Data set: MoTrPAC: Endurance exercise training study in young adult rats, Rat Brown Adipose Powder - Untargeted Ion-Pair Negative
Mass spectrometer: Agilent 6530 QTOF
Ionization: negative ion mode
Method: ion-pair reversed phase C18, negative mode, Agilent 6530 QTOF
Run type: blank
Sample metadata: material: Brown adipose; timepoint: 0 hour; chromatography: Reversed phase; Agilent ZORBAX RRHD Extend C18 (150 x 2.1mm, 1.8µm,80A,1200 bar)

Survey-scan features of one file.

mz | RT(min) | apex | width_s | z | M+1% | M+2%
202.989 | 6.03 | 5.6e3 | 6 | - | - | -
408.983 | 6.03 | 5.2e3 | 6 | - | - | -
164.890 | 6.04 | 5.3e3 | 10 | - | - | -
358.963 | 6.04 | 4.9e3 | 20 | - | - | -
162.890 | 6.08 | 5.3e3 | 6 | - | - | -
955.973 | 6.13 | 5.3e3 | 7 | 1 | 34 | -
134.895 | 6.14 | 1.1e4 | 7 | - | - | -
436.949 | 6.19 | 5.0e3 | 12 | - | - | -
482.981 | 6.21 | 5.9e3 | 11 | - | - | -
516.956 | 6.23 | 1.3e4 | 12 | - | - | -
522.972 | 6.23 | 7.8e3 | 14 | - | - | -
258.992 | 6.23 | 6.1e3 | 12 | - | - | -
505.001 | 6.24 | 2.6e4 | 12 | - | - | -
392.966 | 6.24 | 6.8e3 | 21 | 1 | 22 | -
576.934 | 6.24 | 4.9e3 | 11 | - | - | -
299.007 | 6.26 | 3.5e4 | 21 | - | - | -
340.995 | 6.26 | 2.7e4 | 13 | 1 | 11 | -
480.985 | 6.26 | 1.3e4 | 20 | 1 | 19 | -
387.027 | 6.26 | 1.2e4 | 13 | 1 | 17 | -
374.993 | 6.26 | 1.2e4 | 108 | - | - | -
440.970 | 6.26 | 9.5e3 | 12 | 1 | 20 | 42
640.947 | 6.26 | 5.3e3 | 13 | - | - | -
463.013 | 6.28 | 1.2e4 | 13 | - | - | -
236.972 | 6.28 | 1.2e4 | 25 | - | - | -
216.855 | 6.28 | 5.2e3 | 30 | - | - | -
628.991 | 6.28 | 5.0e3 | 12 | - | - | -
422.998 | 6.29 | 3.6e4 | 13 | 1 | 13 | -
381.010 | 6.29 | 2.8e4 | 20 | 1 | 14 | -
498.984 | 6.29 | 1.9e4 | 12 | - | - | -
416.981 | 6.29 | 1.3e4 | 12 | 1 | 13 | -
316.980 | 6.29 | 1.3e4 | 22 | - | - | -
176.989 | 6.29 | 8.8e3 | 12 | - | - | -
598.959 | 6.29 | 8.7e3 | 12 | - | - | -
540.972 | 6.29 | 8.1e3 | 12 | - | - | -
334.978 | 6.29 | 8.0e3 | 21 | - | - | -
518.951 | 6.29 | 6.6e3 | 11 | - | - | -
622.974 | 6.29 | 6.3e3 | 13 | - | - | -
318.976 | 6.29 | 6.0e3 | 11 | - | - | -
305.024 | 6.31 | 1.3e4 | 13 | - | - | -
434.952 | 6.31 | 9.5e3 | 12 | 1 | 22 | -
580.987 | 6.31 | 9.3e3 | 13 | 1 | 18 | -
474.967 | 6.31 | 8.5e3 | 19 | - | - | -
546.990 | 6.31 | 6.2e3 | 11 | - | - | -
382.986 | 6.31 | 6.0e3 | 12 | - | - | -
218.007 | 6.33 | 5.2e3 | 15 | - | - | -
332.028 | 6.36 | 2.1e4 | 10 | 1 | 10 | -
207.976 | 6.36 | 1.5e4 | 9 | - | - | -
565.025 | 6.36 | 5.6e3 | 8 | - | - | -
207.059 | 6.37 | 5.8e4 | 5 | - | - | -
92.036 | 6.37 | 3.6e4 | 7 | - | - | -
431.090 | 6.37 | 2.6e4 | 4 | - | - | -
316.066 | 6.37 | 2.4e4 | 5 | - | - | -
398.069 | 6.37 | 2.3e4 | 5 | - | - | -
365.049 | 6.37 | 2.0e4 | 6 | - | - | -
513.092 | 6.37 | 1.3e4 | 5 | - | - | -
322.083 | 6.37 | 1.3e4 | 5 | - | - | -
356.020 | 6.37 | 1.3e4 | 5 | - | - | -
240.996 | 6.37 | 1.3e4 | 5 | - | - | -
447.052 | 6.37 | 1.2e4 | 7 | 1 | 21 | -
428.080 | 6.37 | 1.1e4 | 4 | - | - | -
437.106 | 6.37 | 1.1e4 | 5 | - | - | -
323.000 | 6.37 | 1.1e4 | 7 | - | - | -
480.072 | 6.37 | 1.0e4 | 6 | - | - | -
404.086 | 6.37 | 9.2e3 | 5 | - | - | -
313.056 | 6.37 | 8.7e3 | 5 | - | - | -
395.059 | 6.37 | 8.0e3 | 5 | - | - | -
353.011 | 6.37 | 7.3e3 | 5 | - | - | -
468.036 | 6.37 | 7.0e3 | 4 | - | - | -
237.988 | 6.37 | 7.0e3 | 4 | - | - | -
358.017 | 6.37 | 6.9e3 | 5 | - | - | -
440.055 | 6.37 | 6.8e3 | 6 | - | - | -
493.026 | 6.37 | 6.4e3 | 5 | - | - | -
434.096 | 6.37 | 6.3e3 | 4 | - | - | -
522.061 | 6.37 | 6.3e3 | 6 | - | - | -
280.035 | 6.37 | 6.2e3 | 5 | - | - | -
571.041 | 6.37 | 6.1e3 | 8 | - | - | -
378.003 | 6.37 | 6.1e3 | 5 | - | - | -
510.082 | 6.37 | 6.0e3 | 4 | - | - | -
486.089 | 6.37 | 5.5e3 | 7 | - | - | -
242.992 | 6.37 | 5.2e3 | 5 | - | - | -
344.983 | 6.37 | 5.0e3 | 9 | - | - | -
283.045 | 6.39 | 2.1e4 | 6 | - | - | -
174.038 | 6.39 | 1.7e4 | 9 | - | - | -
204.049 | 6.39 | 1.4e4 | 5 | - | - | -
407.036 | 6.39 | 9.7e3 | 7 | - | - | -
371.065 | 6.39 | 8.8e3 | 5 | - | - | -
438.024 | 6.39 | 6.2e3 | 6 | - | - | -
289.063 | 6.39 | 5.9e3 | 5 | - | - | -
149.994 | 6.39 | 5.4e3 | 8 | - | - | -
89.025 | 6.39 | 5.2e3 | 6 | - | - | -
250.025 | 6.41 | 2.7e4 | 8 | - | - | -
414.031 | 6.41 | 1.4e4 | 9 | 1 | 21 | 14
489.041 | 6.41 | 9.7e3 | 8 | - | - | -
289.979 | 6.41 | 9.2e3 | 9 | - | - | -
338.045 | 6.41 | 8.4e3 | 8 | - | - | -
209.971 | 6.41 | 6.8e3 | 9 | - | - | -
420.048 | 6.41 | 5.9e3 | 9 | - | - | -
447.969 | 6.41 | 5.2e3 | 10 | - | - | -
405.003 | 6.41 | 5.0e3 | 9 | - | - | -
456.018 | 6.42 | 1.5e4 | 10 | - | - | -
374.016 | 6.42 | 1.2e4 | 10 | - | - | -
371.983 | 6.42 | 9.5e3 | 10 | - | - | -
538.021 | 6.42 | 8.5e3 | 11 | - | - | -
453.987 | 6.42 | 7.4e3 | 9 | - | - | -
496.034 | 6.42 | 6.4e3 | 9 | - | - | -
532.004 | 6.42 | 6.2e3 | 13 | - | - | -
450.000 | 6.42 | 5.0e3 | 11 | - | - | -
392.966 | 6.49 | 7.4e3 | 60 | 1 | 20 | -
296.901 | 6.52 | 4.9e3 | 28 | - | - | -
234.977 | 6.54 | 3.4e4 | 83 | 1 | 11 | -
334.978 | 6.54 | 8.1e3 | 52 | - | - | -
318.977 | 6.54 | 6.1e3 | 82 | - | - | -
358.964 | 6.54 | 5.0e3 | 51 | - | - | -
458.969 | 6.56 | 5.1e3 | 14 | - | - | -
476.962 | 6.57 | 5.1e3 | 80 | - | - | -
287.025 | 6.61 | 7.5e3 | 8 | - | - | -
445.012 | 6.61 | 6.7e3 | 8 | - | - | -
451.030 | 6.61 | 4.9e3 | 10 | - | - | -
265.043 | 6.62 | 1.7e4 | 8 | - | - | -
347.044 | 6.62 | 7.8e3 | 9 | - | - | -
200.955 | 6.62 | 7.1e3 | 8 | - | - | -
533.032 | 6.62 | 5.4e3 | 8 | - | - | -
493.109 | 6.62 | 5.3e3 | 5 | - | - | -
205.077 | 6.64 | 2.8e4 | 6 | 1 | 16 | -
445.070 | 6.64 | 1.8e4 | 7 | 1 | 20 | -
287.080 | 6.64 | 1.8e4 | 6 | 1 | 17 | -
363.066 | 6.64 | 1.5e4 | 7 | 1 | 22 | -
369.082 | 6.64 | 6.8e3 | 7 | - | - | -
451.087 | 6.64 | 6.7e3 | 8 | - | - | -
527.072 | 6.66 | 9.0e3 | 7 | 1 | 24 | -
309.062 | 6.66 | 6.0e3 | 7 | - | - | -
569.061 | 6.66 | 6.0e3 | 7 | - | - | -
116.973 | 6.66 | 5.2e3 | 28 | - | - | -
524.970 | 6.69 | 5.0e3 | 44 | - | - | -
236.973 | 6.71 | 1.5e4 | 82 | - | - | -
300.010 | 6.71 | 5.0e3 | 33 | - | - | -
429.015 | 6.72 | 6.1e3 | 81 | - | - | -
398.982 | 6.74 | 2.0e4 | 81 | - | - | -
440.970 | 6.74 | 1.2e4 | 56 | 1 | 18 | -
580.987 | 6.74 | 1.1e4 | 81 | 1 | 21 | -
522.972 | 6.76 | 1.0e4 | 56 | - | - | -
176.989 | 6.76 | 9.5e3 | 59 | - | - | -
622.974 | 6.76 | 8.1e3 | 48 | - | - | -
141.018 | 6.77 | 4.3e4 | 83 | - | - | -
480.985 | 6.77 | 1.8e4 | 81 | 1 | 18 | 41
305.024 | 6.77 | 1.7e4 | 83 | 1 | 14 | -
516.956 | 6.77 | 1.4e4 | 52 | - | - | -
556.970 | 6.77 | 6.4e3 | 82 | - | - | -
511.018 | 6.77 | 5.6e3 | 83 | - | - | -
408.983 | 6.77 | 5.0e3 | 31 | - | - | -
217.004 | 6.79 | 7.7e4 | 84 | 1 | 8 | -
505.001 | 6.79 | 2.9e4 | 81 | 1 | 16 | -
387.027 | 6.79 | 1.7e4 | 83 | - | - | -
416.981 | 6.79 | 1.3e4 | 70 | - | - | -
434.952 | 6.79 | 1.2e4 | 44 | - | - | -
347.013 | 6.79 | 1.0e4 | 81 | - | - | -
598.959 | 6.79 | 9.3e3 | 67 | - | - | -
223.021 | 6.79 | 8.3e3 | 44 | - | - | -
474.969 | 6.79 | 8.2e3 | 83 | - | - | -
436.949 | 6.79 | 6.5e3 | 31 | - | - | -
600.951 | 6.79 | 5.7e3 | 27 | - | - | -
442.969 | 6.79 | 5.7e3 | 28 | - | - | -
576.933 | 6.79 | 4.9e3 | 28 | - | - | -
534.925 | 6.79 | 4.9e3 | 29 | - | - | -
422.998 | 6.81 | 4.5e4 | 81 | 1 | 13 | -
299.007 | 6.81 | 4.1e4 | 83 | - | - | -
381.010 | 6.81 | 3.3e4 | 83 | - | - | -
498.984 | 6.81 | 2.1e4 | 80 | 1 | 20 | -
316.980 | 6.81 | 1.5e4 | 82 | 1 | 13 | -
587.004 | 6.81 | 1.2e4 | 81 | - | - | -
400.980 | 6.81 | 8.3e3 | 82 | - | - | -
382.987 | 6.81 | 7.7e3 | 30 | - | - | -
546.990 | 6.81 | 7.2e3 | 37 | - | - | -
258.992 | 6.81 | 7.1e3 | 76 | - | - | -
464.989 | 6.81 | 6.5e3 | 33 | - | - | -
640.947 | 6.81 | 5.3e3 | 28 | - | - | -
628.992 | 6.81 | 5.0e3 | 80 | - | - | -
540.972 | 6.82 | 9.4e3 | 32 | - | - | -
469.030 | 6.82 | 7.7e3 | 83 | - | - | -
518.952 | 6.82 | 7.6e3 | 29 | - | - | -
604.974 | 6.82 | 6.0e3 | 78 | - | - | -
340.995 | 6.84 | 3.2e4 | 81 | 1 | 11 | 6
237.952 | 6.92 | 5.6e3 | 38 | - | - | -
501.959 | 7.04 | 5.0e3 | 61 | - | - | -
343.970 | 7.12 | 6.8e3 | 60 | - | - | -
456.996 | 7.22 | 6.7e3 | 101 | - | - | -
425.973 | 7.27 | 8.5e3 | 60 | - | - | -
980.017 | 7.29 | 4.1e5 | 4 | 1 | 22 | -
982.991 | 7.29 | 1.9e5 | 4 | 1 | 20 | 3
1051.947 | 7.29 | 5.9e4 | 4 | 1 | 31 | -
1037.931 | 7.29 | 4.1e4 | 4 | 1 | 31 | -
955.971 | 7.29 | 1.9e4 | 5 | - | - | -
1062.019 | 7.29 | 1.1e4 | 3 | - | - | -
237.954 | 7.36 | 5.1e3 | 8 | - | - | -
383.985 | 7.41 | 6.5e3 | 72 | - | - | -
463.013 | 7.44 | 1.6e4 | 84 | - | - | -
507.976 | 7.44 | 7.3e3 | 60 | 1 | 27 | -
390.145 | 7.54 | 6.5e3 | 21 | - | - | -
545.014 | 7.56 | 4.9e3 | 55 | - | - | -
237.952 | 7.59 | 5.7e3 | 26 | - | - | -
454.175 | 7.62 | 7.3e3 | 20 | 1 | 28 | -
372.172 | 7.62 | 7.1e3 | 21 | - | - | -
143.992 | 7.66 | 1.4e4 | 64 | - | - | -
214.183 | 7.71 | 2.3e4 | 22 | 1 | 17 | -
296.186 | 7.72 | 8.7e3 | 21 | 1 | 17 | -
465.988 | 7.74 | 4.9e3 | 66 | - | - | -
146.967 | 7.76 | 4.1e4 | 61 | - | - | -
301.982 | 7.76 | 5.8e3 | 67 | - | - | -
390.001 | 7.76 | 4.9e3 | 61 | - | - | -
219.979 | 7.79 | 1.4e4 | 73 | - | - | -
222.952 | 7.84 | 6.2e3 | 41 | - | - | -
243.900 | 7.86 | 4.8e3 | 42 | - | - | -
161.914 | 8.55 | 6.1e3 | 13 | 1 | 17 | -
361.075 | 8.57 | 1.2e4 | 9 | - | - | -
130.944 | 8.59 | 1.0e4 | 16 | 1 | 17 | -
116.929 | 8.59 | 8.9e3 | 14 | - | - | -
982.992 | 8.90 | 6.4e5 | 4 | 1 | 21 | 4
980.017 | 8.90 | 3.1e5 | 4 | 1 | 24 | 5
1051.946 | 8.90 | 1.4e4 | 4 | 1 | 27 | -
225.927 | 9.10 | 9.3e3 | 119 | - | - | -
401.899 | 9.68 | 6.7e3 | 69 | - | - | -
486.877 | 9.68 | 5.4e3 | 56 | - | - | -
571.854 | 9.68 | 5.1e3 | 55 | - | - | -
59.015 | 9.77 | 9.2e3 | 13 | - | - | -
137.039 | 9.77 | 8.0e3 | 5 | - | - | -
369.277 | 9.77 | 4.9e3 | 9 | 1 | 31 | -
61.989 | 9.80 | 3.5e4 | 132 | - | - | -
96.961 | 9.85 | 6.1e3 | 5 | - | - | -
424.126 | 9.87 | 6.5e3 | 6 | 1 | 19 | -
124.984 | 10.20 | 5.8e3 | 25 | - | - | -
345.135 | 10.40 | 7.8e3 | 6 | - | - | -
982.993 | 10.55 | 7.2e5 | 4 | 1 | 22 | 4
980.017 | 10.55 | 2.9e5 | 4 | 1 | 22 | 4
430.112 | 10.55 | 3.6e4 | 6 | 1 | 23 | -
770.022 | 10.55 | 6.9e3 | 6 | 1 | 29 | -
527.046 | 10.55 | 6.8e3 | 6 | 1 | 25 | 47
1051.947 | 10.55 | 5.5e3 | 4 | 1 | 30 | -
509.140 | 10.55 | 5.3e3 | 6 | 1 | 32 | -
408.130 | 10.57 | 2.5e5 | 6 | 1 | 22 | 5
345.135 | 10.57 | 1.2e5 | 6 | 1 | 22 | -
691.276 | 10.57 | 5.1e4 | 5 | 1 | 48 | 12
61.989 | 10.57 | 4.2e4 | 7 | - | - | -
445.060 | 10.57 | 3.8e4 | 5 | 1 | 34 | -
427.138 | 10.57 | 1.8e4 | 6 | 1 | 22 | -
515.089 | 10.57 | 1.7e4 | 6 | 1 | 31 | -
600.067 | 10.57 | 1.4e4 | 6 | 1 | 22 | -
713.258 | 10.57 | 1.4e4 | 5 | 1 | 42 | 14
798.235 | 10.57 | 9.5e3 | 5 | 1 | 54 | 13
685.044 | 10.57 | 8.3e3 | 6 | 1 | 30 | -
883.212 | 10.57 | 7.0e3 | 5 | 1 | 44 | 17
512.115 | 10.57 | 6.3e3 | 6 | 1 | 28 | -
594.050 | 10.57 | 5.6e3 | 6 | 1 | 31 | -
968.191 | 10.57 | 5.0e3 | 5 | 1 | 40 | -
410.145 | 10.62 | 1.3e4 | 5 | - | - | -
347.149 | 10.62 | 7.5e3 | 5 | 1 | 21 | -
401.899 | 10.63 | 1.4e4 | 20 | - | - | -
225.927 | 10.63 | 1.3e4 | 18 | - | - | -
565.837 | 10.63 | 6.9e3 | 16 | - | - | -
486.876 | 10.65 | 1.7e4 | 16 | 1 | 4 | 6
316.921 | 10.65 | 1.1e4 | 16 | - | - | -
826.787 | 10.65 | 1.0e4 | 19 | - | - | -
395.882 | 10.65 | 6.4e3 | 17 | - | - | -
735.792 | 10.65 | 5.4e3 | 17 | - | - | -
571.854 | 10.67 | 1.6e4 | 19 | - | - | -
741.809 | 10.67 | 1.2e4 | 19 | 1 | 8 | 7
650.814 | 10.67 | 6.5e3 | 16 | - | - | -
115.921 | 11.20 | 9.4e3 | 30 | - | - | -
194.989 | 11.20 | 8.1e3 | 7 | - | - | -
130.944 | 11.21 | 4.7e4 | 28 | - | - | -
132.924 | 11.21 | 2.0e4 | 21 | - | - | -
395.150 | 11.23 | 6.7e3 | 23 | 1 | 33 | -
61.989 | 11.25 | 8.5e5 | 10 | - | - | -
326.194 | 11.25 | 3.8e5 | 11 | 1 | 14 | 3
124.984 | 11.25 | 2.6e5 | 11 | - | - | -
161.914 | 11.25 | 5.7e3 | 38 | - | - | -
100.934 | 11.30 | 9.4e3 | 20 | - | - | -
131.945 | 11.30 | 7.1e3 | 13 | - | - | -
63.993 | 11.30 | 5.3e3 | 12 | - | - | -
226.996 | 11.30 | 5.1e3 | 10 | - | - | -
911.763 | 11.33 | 8.7e3 | 22 | - | - | -
996.741 | 11.33 | 7.9e3 | 17 | - | - | -
1081.719 | 11.33 | 5.4e3 | 31 | 1 | 11 | 19
656.831 | 11.35 | 1.3e4 | 16 | - | - | -
316.921 | 11.36 | 1.8e4 | 11 | - | - | -
486.877 | 11.36 | 1.7e4 | 11 | 1 | 5 | 7
399.323 | 11.45 | 6.2e3 | 8 | 1 | 28 | -
402.297 | 11.46 | 6.6e3 | 8 | 1 | 22 | -
882.079 | 11.53 | 4.9e3 | 6 | 1 | 27 | -
372.214 | 11.55 | 2.0e4 | 6 | 1 | 20 | 5
366.265 | 11.55 | 1.1e4 | 6 | 1 | 29 | -
231.944 | 11.55 | 7.6e3 | 23 | - | - | -
212.980 | 11.68 | 1.6e4 | 5 | 1 | 4 | -
477.185 | 11.68 | 6.6e3 | 5 | - | - | -
168.990 | 11.70 | 6.1e3 | 6 | - | - | -
402.298 | 11.83 | 2.9e4 | 7 | 1 | 28 | 4
399.323 | 11.83 | 2.3e4 | 7 | 1 | 27 | -
339.302 | 11.83 | 1.1e4 | 7 | 1 | 26 | 5
244.986 | 11.91 | 5.9e3 | 10 | - | - | -
565.838 | 12.08 | 6.7e3 | 36 | - | - | -
735.792 | 12.08 | 5.2e3 | 26 | - | - | -
463.014 | 12.10 | 5.2e3 | 8 | 1 | 23 | -
217.003 | 12.11 | 2.3e4 | 10 | 1 | 9 | -
219.978 | 12.11 | 1.5e4 | 10 | - | - | -
299.006 | 12.11 | 9.3e3 | 10 | 1 | 16 | -
432.272 | 12.11 | 8.9e3 | 7 | 1 | 29 | -
381.010 | 12.11 | 8.7e3 | 8 | 1 | 17 | -
374.993 | 12.11 | 7.6e3 | 8 | 1 | 19 | 9
301.981 | 12.11 | 5.9e3 | 7 | - | - | -
222.952 | 12.13 | 1.1e4 | 8 | - | - | -
383.984 | 12.13 | 6.6e3 | 8 | - | - | -
377.967 | 12.13 | 6.2e3 | 8 | - | - | -
225.927 | 12.15 | 2.7e4 | 20 | - | - | -
395.882 | 12.15 | 8.2e3 | 24 | - | - | -
310.905 | 12.18 | 7.8e3 | 18 | - | - | -
982.992 | 12.20 | 5.3e5 | 4 | 1 | 21 | 4
980.016 | 12.20 | 2.2e5 | 3 | 1 | 22 | 4
480.860 | 12.21 | 5.7e3 | 22 | - | - | -
650.815 | 12.26 | 6.2e3 | 26 | - | - | -
820.770 | 12.30 | 5.0e3 | 43 | - | - | -
430.330 | 12.31 | 4.9e3 | 7 | - | - | -
210.151 | 12.36 | 8.2e3 | 7 | 1 | 21 | -
408.056 | 12.38 | 7.6e3 | 6 | - | - | -
414.261 | 12.46 | 1.1e4 | 6 | 1 | 21 | -
924.126 | 12.48 | 5.0e3 | 8 | 1 | 27 | -
558.328 | 13.01 | 6.9e3 | 5 | 1 | 31 | -
428.277 | 13.01 | 5.3e3 | 6 | 1 | 23 | -
143.108 | 13.11 | 6.9e3 | 5 | - | - | -
505.016 | 13.11 | 5.6e3 | 48 | - | - | -
487.019 | 13.11 | 5.2e3 | 48 | 1 | 29 | 68
385.271 | 13.11 | 5.2e3 | 6 | - | - | -
251.096 | 13.13 | 9.3e3 | 5 | - | - | -
593.034 | 13.14 | 4.8e3 | 24 | - | - | -
519.026 | 13.16 | 5.2e3 | 31 | - | - | -
356.172 | 13.18 | 4.0e4 | 5 | 1 | 16 | -
293.176 | 13.18 | 3.0e4 | 5 | 1 | 17 | -
378.153 | 13.18 | 6.1e3 | 5 | - | - | -
375.179 | 13.18 | 5.4e3 | 4 | - | - | -
515.020 | 13.18 | 4.8e3 | 49 | - | - | -
583.032 | 13.19 | 6.8e3 | 41 | - | - | -
591.027 | 13.21 | 5.1e3 | 28 | - | - | -
551.027 | 13.23 | 6.2e3 | 52 | - | - | -
627.032 | 13.23 | 5.2e3 | 62 | - | - | -
611.036 | 13.23 | 4.8e3 | 31 | - | - | -
599.024 | 13.24 | 5.0e3 | 54 | - | - | -
641.038 | 13.26 | 5.4e3 | 43 | - | - | -
561.028 | 13.28 | 5.3e3 | 53 | 1 | 44 | 97
637.037 | 13.28 | 5.3e3 | 33 | - | - | -
613.028 | 13.29 | 5.7e3 | 55 | - | - | -
581.026 | 13.29 | 5.4e3 | 51 | - | - | -
569.025 | 13.31 | 6.9e3 | 44 | - | - | -
595.028 | 13.31 | 5.0e3 | 63 | - | - | -
615.032 | 13.33 | 6.5e3 | 49 | - | - | -
633.032 | 13.33 | 6.1e3 | 44 | 1 | 48 | 65
555.019 | 13.33 | 5.4e3 | 51 | - | - | -
665.036 | 13.33 | 5.2e3 | 47 | - | - | -
537.020 | 13.34 | 6.9e3 | 48 | - | - | -
691.039 | 13.34 | 5.3e3 | 58 | - | - | -
531.023 | 13.34 | 5.3e3 | 42 | - | - | -
547.024 | 13.34 | 5.3e3 | 44 | 1 | 42 | 99
605.019 | 13.34 | 5.1e3 | 33 | - | - | -
565.027 | 13.34 | 5.1e3 | 29 | 1 | 51 | -
657.038 | 13.34 | 4.9e3 | 40 | - | - | -
623.032 | 13.36 | 5.1e3 | 22 | 1 | 55 | 101
619.027 | 13.38 | 6.6e3 | 41 | 1 | 48 | -
601.028 | 13.38 | 6.4e3 | 41 | - | - | -
629.036 | 13.38 | 6.0e3 | 29 | 1 | 52 | 88
597.031 | 13.38 | 5.7e3 | 30 | - | - | -
643.037 | 13.38 | 5.6e3 | 22 | - | - | -
649.028 | 13.38 | 5.2e3 | 23 | - | - | -
677.034 | 13.38 | 5.0e3 | 62 | - | - | -
697.038 | 13.38 | 4.9e3 | 51 | 1 | 67 | -
651.031 | 13.39 | 6.0e3 | 46 | - | - | -
645.031 | 13.39 | 5.8e3 | 59 | - | - | -
659.037 | 13.39 | 5.2e3 | 53 | - | - | -
647.037 | 13.39 | 5.1e3 | 49 | - | - | -
683.037 | 13.39 | 5.0e3 | 50 | - | - | -
661.038 | 13.39 | 5.0e3 | 39 | - | - | -
611.030 | 13.41 | 5.4e3 | 45 | - | - | -
523.013 | 13.43 | 5.1e3 | 52 | 1 | 31 | 62
458.239 | 13.44 | 5.3e3 | 5 | - | - | -
558.328 | 13.48 | 1.9e4 | 6 | 1 | 37 | -
587.022 | 13.48 | 6.5e3 | 51 | 1 | 38 | -
727.034 | 13.49 | 5.5e3 | 54 | - | - | -
625.027 | 13.51 | 4.9e3 | 19 | 1 | 63 | -
316.921 | 13.53 | 1.1e4 | 51 | - | - | -
741.041 | 13.53 | 6.1e3 | 50 | - | - | -
695.034 | 13.54 | 5.0e3 | 44 | - | - | -
669.036 | 13.54 | 5.0e3 | 41 | - | - | -
643.031 | 13.58 | 4.9e3 | 13 | 1 | 60 | -
277.181 | 13.68 | 6.5e4 | 5 | 1 | 19 | 3
996.741 | 13.68 | 1.4e4 | 56 | - | - | -
486.876 | 13.69 | 1.9e4 | 87 | - | - | -
1081.718 | 13.69 | 1.2e4 | 45 | - | - | -
1166.695 | 13.69 | 1.0e4 | 42 | - | - | -
362.158 | 13.69 | 9.5e3 | 5 | - | - | -
359.184 | 13.69 | 4.9e3 | 4 | - | - | -
231.944 | 13.74 | 8.0e3 | 97 | - | - | -
537.343 | 13.76 | 9.5e3 | 5 | 1 | 39 | -
542.334 | 13.78 | 6.3e5 | 6 | 1 | 35 | 7
539.359 | 13.78 | 3.7e5 | 6 | 1 | 34 | 7
